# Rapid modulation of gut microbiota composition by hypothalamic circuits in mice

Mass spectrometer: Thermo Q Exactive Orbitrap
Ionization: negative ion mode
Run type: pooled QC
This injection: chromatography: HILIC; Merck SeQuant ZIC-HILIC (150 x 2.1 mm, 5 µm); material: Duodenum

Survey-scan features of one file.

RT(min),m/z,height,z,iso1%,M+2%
25.78,170.8343,1.5e5,-,-,-
25.78,195.8559,7.7e4,-,-,-
25.78,126.8822,7.4e4,-,-,-
25.78,213.9173,7.1e4,-,-,-
25.78,211.9471,6.0e4,-,-,-
25.78,292.8961,5.3e4,-,-,-
25.78,125.8742,5.2e4,-,-,-
25.78,188.9338,4.7e4,-,-,-
25.78,148.9812,4.1e4,-,-,-
25.78,143.0362,3.8e4,-,-,-
25.83,212.8853,4.6e5,-,-,-
25.83,186.8984,4.6e5,-,-,-
25.83,122.8956,3.5e5,-,-,-
25.83,91.0152,1.3e5,-,-,-
25.83,199.8505,6.1e4,-,-,-
25.83,194.0829,5.9e4,-,-,-
25.83,453.2857,5.4e4,-,-,-
25.88,157.0129,3.2e5,-,-,-
25.88,197.8904,1.9e5,-,-,-
25.88,163.8407,1.6e5,-,-,-
25.88,187.8706,1.1e5,-,-,-
25.88,239.9039,1.0e5,-,-,-
25.88,146.9841,1.0e5,-,-,-
25.88,146.9731,9.8e4,-,-,-
25.88,172.8312,8.3e4,-,-,-
25.88,275.9059,7.7e4,-,-,-
25.88,91.9908,6.9e4,-,-,-
25.88,375.2755,6.6e4,-,-,-
25.88,191.8630,5.5e4,-,-,-
25.88,163.9301,4.2e4,-,-,-
25.88,134.0506,3.9e4,-,-,-
25.88,229.9375,2.7e4,-,-,-
25.94,182.9968,1.3e5,-,-,-
25.94,178.9214,6.6e4,-,-,-
25.94,115.0414,4.8e4,-,-,-
25.94,265.9119,3.7e4,-,-,-
25.94,220.9274,2.8e4,-,-,-
26.04,68.9958,4.3e5,-,-,-
26.04,144.0314,9.5e4,-,-,-
26.04,201.1252,5.8e4,-,-,-
26.04,205.8403,5.3e4,-,-,-
26.04,238.9320,5.0e4,-,-,-
26.04,174.0418,4.4e4,-,-,-
26.04,180.0675,4.2e4,-,-,-
26.04,160.0627,4.2e4,-,-,-
26.04,190.8556,4.2e4,-,-,-
26.04,156.0676,4.1e4,-,-,-
26.04,228.9795,3.8e4,-,-,-
26.04,313.0987,3.6e4,-,-,-
26.10,130.0885,1.9e5,-,-,-
26.10,195.0518,9.7e4,-,-,-
26.10,187.8531,9.6e4,-,-,-
26.10,219.0150,7.9e4,-,-,-
26.10,193.0361,6.4e4,-,-,-
26.10,119.0362,3.6e4,-,-,-
26.10,118.0241,3.6e4,-,-,-
26.10,173.0829,2.6e4,-,-,-
26.15,90.9934,1.6e5,-,-,-
26.15,266.9248,4.2e4,-,-,-
26.15,84.9437,3.4e4,-,-,-
26.15,127.0527,3.3e4,-,-,-
26.20,315.8335,1.7e5,-,-,-
26.20,317.8302,1.3e5,-,-,-
26.20,235.9265,8.9e4,-,-,-
26.20,207.8375,3.3e4,-,-,-
26.26,163.8739,1.3e5,-,-,-
26.26,170.9453,8.4e4,-,-,-
26.26,192.0675,7.8e4,-,-,-
26.26,189.8708,7.6e4,-,-,-
26.26,187.1096,6.6e4,-,-,-
26.26,116.9085,6.3e4,-,-,-
26.26,112.0417,5.7e4,-,-,-
26.26,91.0168,4.9e4,-,-,-
26.31,187.8711,9.9e4,-,-,-
26.31,210.8678,7.5e4,-,-,-
26.31,299.9310,4.3e4,-,-,-
26.31,144.0466,3.9e4,-,-,-
26.31,157.9718,3.8e4,-,-,-
26.31,311.1686,3.3e4,-,-,-
26.31,74.0249,2.8e4,-,-,-
26.42,182.9828,1.9e5,-,-,-
26.42,160.8801,4.8e4,-,-,-
26.42,118.9320,4.8e4,-,-,-
26.42,174.8295,3.2e4,-,-,-
26.42,183.0554,3.1e4,-,-,-
26.47,141.8691,4.3e5,-,-,-
26.47,158.8478,3.8e5,-,-,-
26.47,143.8662,3.0e5,-,-,-
26.47,182.9978,1.7e5,-,-,-
26.47,486.8759,5.7e4,-,-,-
26.47,163.9300,4.5e4,-,-,-
26.47,183.8991,4.2e4,-,-,-
26.47,117.0570,4.0e4,-,-,-
26.47,188.8586,4.0e4,-,-,-
26.47,173.0941,3.1e4,-,-,-
26.47,127.8714,2.5e4,-,-,-
26.52,126.9063,3.3e4,-,-,-
26.52,164.9581,3.3e4,-,-,-
26.52,238.9322,3.2e4,-,-,-
26.58,91.0264,1.8e5,-,-,-
26.58,172.8688,1.0e5,-,-,-
26.58,279.2329,8.2e4,-,-,-
26.58,192.8563,5.0e4,-,-,-
26.58,450.2857,4.5e4,-,-,-
26.58,459.8574,4.2e4,-,-,-
26.58,226.0654,4.0e4,-,-,-
26.58,135.0519,3.9e4,-,-,-
26.58,137.0467,2.6e4,-,-,-
26.63,90.9811,3.5e5,-,-,-
26.63,180.9007,1.5e5,-,-,-
26.63,61.9899,3.8e4,-,-,-
26.63,183.0046,3.7e4,-,-,-
26.69,68.9958,5.4e5,-,-,-
26.69,91.0153,1.2e5,-,-,-
26.69,189.9324,1.1e5,-,-,-
26.69,191.8633,6.6e4,-,-,-
26.69,142.9829,5.3e4,-,-,-
26.69,185.8460,2.7e4,-,-,-
26.74,146.9608,9.3e4,-,-,-
26.74,92.0107,7.5e4,-,-,-
26.74,130.9935,5.3e4,-,-,-
26.79,157.8844,9.3e4,-,-,-
26.79,181.9481,8.0e4,-,-,-
26.79,265.8507,8.0e4,-,-,-
26.79,224.8276,6.0e4,-,-,-
26.79,432.8386,5.4e4,-,-,-
26.79,90.9115,3.8e4,-,-,-
26.85,90.9814,3.4e5,-,-,-
26.85,143.8662,2.6e5,-,-,-
26.85,166.8341,2.1e5,-,-,-
26.85,187.9351,7.3e4,-,-,-
26.85,453.3049,6.3e4,-,-,-
26.85,423.2750,4.0e4,-,-,-
26.85,243.0623,3.4e4,-,-,-
26.90,168.8880,2.7e5,-,-,-
26.90,172.9588,1.1e5,-,-,-
26.90,183.0050,6.0e4,-,-,-
26.90,172.9422,5.7e4,-,-,-
26.90,139.8738,4.9e4,-,-,-
26.96,90.9804,2.7e5,-,-,-
26.96,91.9906,6.9e4,-,-,-
26.96,255.9219,5.1e4,-,-,-
26.96,153.9011,4.4e4,-,-,-
26.96,136.0526,3.0e4,-,-,-
27.01,390.8541,7.2e4,-,-,-
27.01,184.9030,3.4e4,-,-,-
27.06,140.0115,4.2e4,-,-,-
27.11,187.8704,8.9e4,-,-,-
27.11,91.0187,8.2e4,-,-,-
27.11,139.0161,3.3e4,-,-,-
27.11,145.0882,2.9e4,-,-,-
27.17,92.0107,8.0e4,-,-,-
27.17,240.9110,7.7e4,-,-,-
27.17,62.9853,6.1e4,-,-,-
27.17,138.8614,3.9e4,-,-,-
27.17,237.9506,3.8e4,-,-,-
27.17,475.8308,3.4e4,-,-,-
27.17,117.9300,3.3e4,-,-,-
27.22,161.8436,1.9e5,-,-,-
27.22,347.8611,1.0e5,-,-,-
27.22,207.8374,5.0e4,-,-,-
27.22,327.2333,4.1e4,-,-,-
27.27,235.9539,3.5e5,-,-,-
27.27,208.9351,1.8e5,-,-,-
27.27,157.9773,1.7e5,-,-,-
27.27,401.8988,1.6e5,-,-,-
27.27,170.8718,1.5e5,-,-,-
27.27,228.9827,1.2e5,-,-,-
27.27,220.8735,8.2e4,-,-,-
27.27,265.9117,6.0e4,-,-,-
27.27,145.8633,5.6e4,-,-,-
27.27,193.8548,5.5e4,-,-,-
27.27,183.8492,4.4e4,-,-,-
27.27,134.0506,3.1e4,-,-,-
27.33,182.9822,3.2e5,-,-,-
27.33,182.9979,1.9e5,-,-,-
27.33,132.0314,5.8e4,-,-,-
27.33,213.9114,4.8e4,-,-,-
27.33,173.0575,4.4e4,-,-,-
27.33,453.2857,3.9e4,-,-,-
27.38,374.8800,1.3e5,-,-,-
27.38,182.8976,5.8e4,-,-,-
27.38,128.8793,4.5e4,-,-,-
27.38,119.9500,4.5e4,-,-,-
27.44,91.0283,2.3e5,-,-,-
27.44,264.8801,8.9e4,-,-,-
27.44,502.8497,4.7e4,-,-,-
27.44,202.9299,3.8e4,-,-,-
27.44,338.8136,3.7e4,-,-,-
27.44,299.9312,3.5e4,-,-,-
27.44,299.9187,2.8e4,-,-,-
27.44,157.9719,2.5e4,-,-,-
27.44,160.0625,2.3e4,-,-,-
27.49,349.8580,8.7e4,-,-,-
27.49,183.0052,8.4e4,-,-,-
27.49,322.8390,7.1e4,-,-,-
27.49,363.8348,5.1e4,-,-,-
27.49,125.0006,4.1e4,-,-,-
27.49,172.9423,3.3e4,-,-,-
27.54,218.8768,2.1e5,-,-,-
27.54,90.9947,1.1e5,-,-,-
27.54,91.0234,6.5e4,-,-,-
27.54,144.0677,6.5e4,-,-,-
27.54,316.9101,6.5e4,-,-,-
27.60,259.8159,4.0e5,-,-,-
27.60,91.0277,3.3e5,-,-,-
27.60,219.8459,1.5e5,-,-,-
27.60,221.8428,8.7e4,-,-,-
27.60,256.8220,8.0e4,-,-,-
27.60,261.8128,7.8e4,-,-,-
27.60,222.8303,6.5e4,-,-,-
27.60,267.8475,5.2e4,-,-,-
27.60,204.9325,5.1e4,-,-,-
27.60,282.8406,4.6e4,-,-,-
27.60,392.8510,2.8e4,-,-,-
27.71,210.9322,8.7e4,-,-,-
27.71,125.8742,5.6e4,-,-,-
27.71,266.9248,4.2e4,-,-,-
27.71,173.0829,3.2e4,-,-,-
27.71,312.9288,2.7e4,-,-,-
27.76,316.9212,4.1e5,-,-,-
27.76,289.9020,2.9e5,-,-,-
27.76,186.8649,1.4e5,-,-,-
27.76,291.8990,1.0e5,-,-,-
27.76,417.8728,9.6e4,-,-,-
27.76,146.9739,9.0e4,-,-,-
27.76,365.8323,5.2e4,-,-,-
27.76,376.8768,5.0e4,-,-,-
27.76,255.0095,3.8e4,-,-,-
27.76,154.9294,3.8e4,-,-,-
27.81,182.9810,2.0e5,-,-,-
27.81,305.8761,1.0e5,-,-,-
27.81,253.8351,4.7e4,-,-,-
27.81,110.0010,3.4e4,-,-,-
27.87,293.8228,3.2e4,-,-,-
27.87,237.9507,3.0e4,-,-,-
27.87,73.0297,2.6e4,-,-,-
27.92,128.9343,5.2e5,-,-,-
27.92,91.0146,1.1e5,-,-,-
27.92,117.0571,3.4e4,-,-,-
27.92,124.0416,3.0e4,-,-,-
27.92,201.9979,2.9e4,-,-,-
27.97,237.8615,8.5e4,-,-,-
27.97,249.9219,8.4e4,-,-,-
27.97,228.9035,3.9e4,-,-,-
28.03,90.9816,2.7e5,-,-,-
28.03,159.9731,6.6e4,-,-,-
28.03,154.0158,4.2e4,-,-,-
28.03,138.9083,2.6e4,-,-,-
28.03,61.9907,2.5e4,-,-,-
28.08,206.9223,1.8e5,-,-,-
28.08,159.8463,7.7e4,-,-,-
28.08,112.9906,5.8e4,-,-,-
28.08,220.9273,5.3e4,-,-,-
28.08,403.3068,4.7e4,-,-,-
28.08,118.0241,4.3e4,-,-,-
28.08,233.9482,3.6e4,-,-,-
28.13,332.8951,1.6e5,-,-,-
28.13,262.8829,1.3e5,-,-,-
28.13,320.8420,7.6e4,-,-,-
28.13,205.8402,5.7e4,-,-,-
28.13,453.2861,4.8e4,-,-,-
28.13,91.0224,4.3e4,-,-,-
28.13,262.9372,4.1e4,-,-,-
28.13,201.8026,3.7e4,-,-,-
28.13,448.8122,3.3e4,-,-,-
28.13,144.9786,3.2e4,-,-,-
28.13,110.0261,3.1e4,-,-,-
28.13,62.0013,3.0e4,-,-,-
28.19,182.9827,3.1e5,-,-,-
28.19,146.9728,9.8e4,-,-,-
28.19,136.0357,5.8e4,-,-,-
28.19,115.0414,4.0e4,-,-,-
28.19,139.8739,3.7e4,-,-,-
28.19,222.9030,3.0e4,-,-,-
28.19,271.2274,2.7e4,-,-,-
28.24,307.8731,4.6e4,-,-,-
28.24,177.9137,3.2e4,-,-,-
28.24,160.9165,3.0e4,-,-,-
28.29,229.9375,4.7e4,-,-,-
28.29,185.0574,3.6e4,-,-,-
28.29,201.1252,3.6e4,-,-,-
28.35,91.0286,1.8e5,-,-,-
28.35,146.9610,9.4e4,-,-,-
28.35,173.0574,3.7e4,-,-,-
28.35,467.3019,3.0e4,-,-,-
28.40,204.9324,5.0e4,-,-,-
28.45,199.8056,1.6e5,-,-,-
28.45,229.0038,1.4e5,-,-,-
28.45,203.9373,8.2e4,-,-,-
28.45,246.9272,5.7e4,-,-,-
28.45,91.9909,5.3e4,-,-,-
28.45,289.0676,4.0e4,-,-,-
28.45,433.8466,2.7e4,-,-,-
28.51,157.0128,1.2e5,-,-,-
28.51,253.8267,6.0e4,-,-,-
28.51,217.9923,5.4e4,-,-,-
28.51,137.0004,4.9e4,-,-,-
28.51,146.0293,4.4e4,-,-,-
28.51,204.9325,4.2e4,-,-,-
28.51,365.8320,3.9e4,-,-,-
28.56,128.8794,3.6e4,-,-,-
28.56,129.9376,3.4e4,-,-,-
28.62,182.9981,2.5e5,-,-,-
28.62,258.8188,6.3e4,-,-,-
28.62,159.9663,6.0e4,-,-,-
28.62,171.0787,4.9e4,-,-,-
28.62,236.9538,3.2e4,-,-,-
28.62,164.9953,2.1e4,-,-,-
28.67,146.9734,1.1e5,-,-,-
28.67,183.0051,9.6e4,-,-,-
28.67,376.8763,4.1e4,-,-,-
28.67,295.8199,3.9e4,-,-,-
28.67,295.2279,3.3e4,-,-,-
28.67,101.9820,2.6e4,-,-,-
28.67,192.0345,2.1e4,-,-,-
28.72,63.9926,1.2e5,-,-,-
28.72,187.9425,8.0e4,-,-,-
28.72,232.9320,6.8e4,-,-,-
28.72,92.0106,5.2e4,-,-,-
28.72,280.8541,5.2e4,-,-,-
28.72,313.0984,4.3e4,-,-,-
28.72,336.8159,4.1e4,-,-,-
28.72,155.0474,3.7e4,-,-,-
28.72,117.9299,3.6e4,-,-,-
28.72,167.8377,3.6e4,-,-,-
28.72,332.9159,2.6e4,-,-,-
28.72,123.0628,2.5e4,-,-,-
28.72,73.0296,2.4e4,-,-,-
28.72,180.0676,2.3e4,-,-,-
28.78,187.8731,3.0e4,-,-,-
28.78,188.0107,2.8e4,-,-,-
28.78,182.9729,2.8e4,-,-,-
28.78,147.0145,2.6e4,-,-,-
28.83,91.0283,2.0e5,-,-,-
28.83,183.0577,4.4e4,-,-,-
28.83,144.0466,3.8e4,-,-,-
28.83,154.0004,2.4e4,-,-,-
28.83,194.9249,2.2e4,-,-,-
28.88,182.9821,3.3e5,-,-,-
28.88,278.8571,6.3e4,-,-,-
28.88,182.9220,6.3e4,-,-,-
28.88,148.9812,3.5e4,-,-,-
28.88,467.3014,3.2e4,-,-,-
28.88,348.8690,2.9e4,-,-,-
28.88,451.2709,2.5e4,-,-,-
28.93,138.0320,8.4e4,-,-,-
28.93,156.0677,3.0e4,-,-,-
28.99,90.9859,4.5e4,-,-,-
28.99,172.0987,3.6e4,-,-,-
28.99,338.8132,3.5e4,-,-,-
28.99,183.0095,2.8e4,-,-,-
28.99,210.8432,2.4e4,-,-,-
28.99,130.9936,2.3e4,-,-,-
29.04,222.8963,4.6e4,-,-,-
29.04,166.8618,3.0e4,-,-,-
29.04,157.0517,2.5e4,-,-,-
29.09,146.9612,8.6e4,-,-,-
29.09,229.0098,8.3e4,-,-,-
29.15,185.8963,2.2e4,-,-,-
29.15,199.8875,2.1e4,-,-,-
29.15,327.2332,2.0e4,-,-,-
29.20,91.0279,2.2e5,-,-,-
29.20,514.2831,3.8e4,-,-,-
29.25,71.0139,2.4e5,-,-,-
29.25,183.0554,6.2e4,-,-,-
29.31,90.9940,8.0e4,-,-,-
29.31,124.0086,7.3e4,-,-,-
29.31,162.0571,3.4e4,-,-,-
29.36,182.9979,3.0e5,-,-,-
29.36,146.0294,4.0e4,-,-,-
29.36,178.0521,2.5e4,-,-,-
29.41,90.9813,2.1e5,-,-,-
29.41,146.9732,9.5e4,-,-,-
29.41,73.0296,3.6e4,-,-,-
29.41,247.9889,2.7e4,-,-,-
29.41,156.0317,2.2e4,-,-,-
29.47,183.0052,1.2e5,-,-,-
29.47,173.9664,1.1e5,-,-,-
29.47,101.0255,3.9e4,-,-,-
29.47,187.9350,3.2e4,-,-,-
29.47,131.0110,2.6e4,-,-,-
29.47,145.0882,2.4e4,-,-,-
29.47,146.9197,2.4e4,-,-,-
29.52,229.0063,2.0e5,-,-,-
29.52,72.9933,7.5e4,-,-,-
29.52,61.9905,5.8e4,-,-,-
29.52,99.9268,3.3e4,-,-,-
29.52,224.0415,1.9e4,-,-,-
29.57,182.9730,5.3e4,-,-,-
29.57,117.9300,3.5e4,-,-,-
29.57,113.0257,3.0e4,-,-,-
29.57,125.0257,2.5e4,-,-,-
29.63,164.8404,3.2e4,-,-,-
29.63,289.0674,2.9e4,-,-,-
29.63,148.0450,2.4e4,-,-,-
29.68,182.9823,4.5e5,-,-,-
29.68,63.9926,9.8e4,-,-,-
29.68,229.0130,4.7e4,-,-,-
29.74,66.0097,3.5e5,-,-,-
